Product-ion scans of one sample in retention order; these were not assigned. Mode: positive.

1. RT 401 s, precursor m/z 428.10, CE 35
Very strong (above 60% of base peak):
298.08
Medium (5-25%):
299.06
Weak (below 5%):
409.04

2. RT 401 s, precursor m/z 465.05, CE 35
Very strong (above 60% of base peak):
335.98
Medium (5-25%):
293.99; 447.01
Weak (below 5%):
312.04; 326.08; 448.06

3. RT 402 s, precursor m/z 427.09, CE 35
Very strong (above 60% of base peak):
298.06
Weak (below 5%):
352.09; 409.06

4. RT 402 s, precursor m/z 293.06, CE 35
Very strong (above 60% of base peak):
258.17
Medium (5-25%):
159.17; 160.05; 219.56; 275.04; 284.04
Weak (below 5%):
161.04; 177.04; 204.73; 206.72; 265.03

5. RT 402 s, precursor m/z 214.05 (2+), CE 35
Very strong (above 60% of base peak):
308.08
Strong (25-60%):
120.15
Medium (5-25%):
73.14; 74.08; 160.51; 169.48; 177.09; 182.61; 191.14; 205.61; 306.05; 338.11; 364.03
Weak (below 5%):
130.12; 146.67; 257.11; 298.18; 355.97

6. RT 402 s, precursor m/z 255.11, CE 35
Very strong (above 60% of base peak):
163.04
Strong (25-60%):
93.14
Medium (5-25%):
130.26; 144.99; 201.18; 219.13; 237.25
Weak (below 5%):
75.12; 209.34; 236.35

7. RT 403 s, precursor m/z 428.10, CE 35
Very strong (above 60% of base peak):
298.04
Medium (5-25%):
299.03
Weak (below 5%):
409.04

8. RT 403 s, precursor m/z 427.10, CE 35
Very strong (above 60% of base peak):
298.10
Weak (below 5%):
352.06; 409.12

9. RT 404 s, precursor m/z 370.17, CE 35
Very strong (above 60% of base peak):
116.16

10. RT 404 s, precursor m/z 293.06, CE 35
Very strong (above 60% of base peak):
258.11
Medium (5-25%):
99.21; 116.22; 142.43; 187.83; 218.23; 231.05; 274.98
Weak (below 5%):
100.98; 131.36; 232.26

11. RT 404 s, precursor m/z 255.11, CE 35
Very strong (above 60% of base peak):
93.14; 130.24; 163.08
Strong (25-60%):
171.05; 237.23
Medium (5-25%):
109.20; 121.20; 127.19; 128.81; 144.92; 147.31; 161.17; 209.29; 213.43; 246.79
Weak (below 5%):
97.39; 135.32; 137.38; 149.25; 210.89; 227.23

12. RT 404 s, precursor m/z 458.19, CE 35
Very strong (above 60% of base peak):
202.32; 204.30
Strong (25-60%):
203.24; 258.83; 277.78; 295.33; 295.94; 377.09

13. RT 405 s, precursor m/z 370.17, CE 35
Very strong (above 60% of base peak):
116.11

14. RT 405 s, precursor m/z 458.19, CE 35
Very strong (above 60% of base peak):
296.14; 325.24
Strong (25-60%):
203.35; 350.42
Medium (5-25%):
277.71; 295.31

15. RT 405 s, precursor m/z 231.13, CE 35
Very strong (above 60% of base peak):
116.11

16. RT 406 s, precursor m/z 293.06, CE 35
Very strong (above 60% of base peak):
258.07
Medium (5-25%):
101.02; 161.51; 177.14
Weak (below 5%):
101.96; 185.35; 218.22; 275.57; 293.22

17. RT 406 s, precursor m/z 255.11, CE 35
Very strong (above 60% of base peak):
93.22; 163.05
Strong (25-60%):
237.17
Medium (5-25%):
130.36; 145.11; 219.09
Weak (below 5%):
97.13; 107.30; 108.97; 124.80; 126.93; 171.25; 199.29; 213.35; 219.70; 238.20

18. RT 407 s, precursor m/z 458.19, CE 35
Very strong (above 60% of base peak):
324.94
Strong (25-60%):
295.35

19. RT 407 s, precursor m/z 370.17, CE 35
Very strong (above 60% of base peak):
116.11

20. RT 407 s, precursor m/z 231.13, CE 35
Very strong (above 60% of base peak):
116.14

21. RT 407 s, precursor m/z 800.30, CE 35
Very strong (above 60% of base peak):
324.75; 589.12

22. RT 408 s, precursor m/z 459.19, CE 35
Very strong (above 60% of base peak):
277.84; 295.81
Strong (25-60%):
325.19; 441.58

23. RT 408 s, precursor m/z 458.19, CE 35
Very strong (above 60% of base peak):
278.13
Strong (25-60%):
258.27; 295.32

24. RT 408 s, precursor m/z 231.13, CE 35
Very strong (above 60% of base peak):
116.17

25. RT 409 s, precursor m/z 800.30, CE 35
Very strong (above 60% of base peak):
620.04

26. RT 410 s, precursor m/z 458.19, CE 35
Very strong (above 60% of base peak):
289.03; 426.22
Strong (25-60%):
295.87; 325.22

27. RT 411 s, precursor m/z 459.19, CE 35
Very strong (above 60% of base peak):
442.01

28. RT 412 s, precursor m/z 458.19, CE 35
Very strong (above 60% of base peak):
277.01; 296.23
Strong (25-60%):
247.10

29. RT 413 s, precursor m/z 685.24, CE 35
Very strong (above 60% of base peak):
324.80
Strong (25-60%):
599.80

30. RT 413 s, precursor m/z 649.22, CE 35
Very strong (above 60% of base peak):
288.59
Strong (25-60%):
324.52

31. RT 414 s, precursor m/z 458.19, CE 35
Very strong (above 60% of base peak):
287.97; 325.02; 429.29
Strong (25-60%):
277.42; 295.56; 310.05

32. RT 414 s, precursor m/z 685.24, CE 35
Very strong (above 60% of base peak):
650.39
Strong (25-60%):
430.04

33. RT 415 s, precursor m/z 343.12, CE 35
Very strong (above 60% of base peak):
288.97; 324.92
Strong (25-60%):
145.16; 180.40; 274.40
Medium (5-25%):
127.09; 162.97; 175.42; 187.43; 259.98; 311.03; 326.08; 326.88
Weak (below 5%):
198.90; 224.14; 328.01

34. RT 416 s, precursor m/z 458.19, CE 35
Very strong (above 60% of base peak):
325.21; 399.50
Strong (25-60%):
186.87; 194.65; 277.14; 281.25; 308.30; 413.33
Medium (5-25%):
366.79; 444.37

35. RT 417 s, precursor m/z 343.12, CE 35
Very strong (above 60% of base peak):
325.13
Strong (25-60%):
333.65
Medium (5-25%):
127.13; 145.93; 162.87; 180.08; 253.26; 258.90; 270.00; 278.96; 286.95; 288.00; 289.11; 290.14; 310.05; 315.26; 326.04; 329.14
Weak (below 5%):
123.29; 128.10; 141.23; 223.50; 235.01; 249.34; 271.89; 274.19; 278.12; 296.69; 304.31; 311.15; 313.20; 314.17

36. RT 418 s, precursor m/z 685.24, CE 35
Very strong (above 60% of base peak):
430.00

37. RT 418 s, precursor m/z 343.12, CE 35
Very strong (above 60% of base peak):
324.68
Strong (25-60%):
180.95; 289.93; 315.07; 325.30; 326.06
Medium (5-25%):
97.31; 127.21; 130.09; 145.27; 162.74; 253.98; 269.11; 271.98; 273.35; 274.95; 285.41; 289.13; 314.30; 334.03
Weak (below 5%):
147.10; 259.95; 271.19; 286.82; 288.34; 311.00

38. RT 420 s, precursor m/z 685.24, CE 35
Very strong (above 60% of base peak):
491.52
Strong (25-60%):
248.09; 537.89

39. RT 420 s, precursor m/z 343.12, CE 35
Very strong (above 60% of base peak):
325.15
Strong (25-60%):
181.19; 197.16; 324.36; 333.72; 334.37
Medium (5-25%):
145.34; 162.96; 174.29; 179.97; 211.16; 259.26; 262.09; 270.10; 274.30; 279.12; 289.01; 290.01; 298.22; 299.31; 310.21; 315.19; 322.93; 326.06
Weak (below 5%):
177.19; 200.10; 270.82; 274.98; 283.25; 328.37

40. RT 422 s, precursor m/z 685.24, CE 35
Very strong (above 60% of base peak):
429.39; 522.83
Strong (25-60%):
368.16

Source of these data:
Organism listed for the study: Spinacia oleracea
Instrument: LTQ-FT (Thermo Fisher Scientific)
Sample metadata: tissue: leaf; organism: Spinacia oleracea; cultivar: Nihon; treatment: UV cut film
Accession: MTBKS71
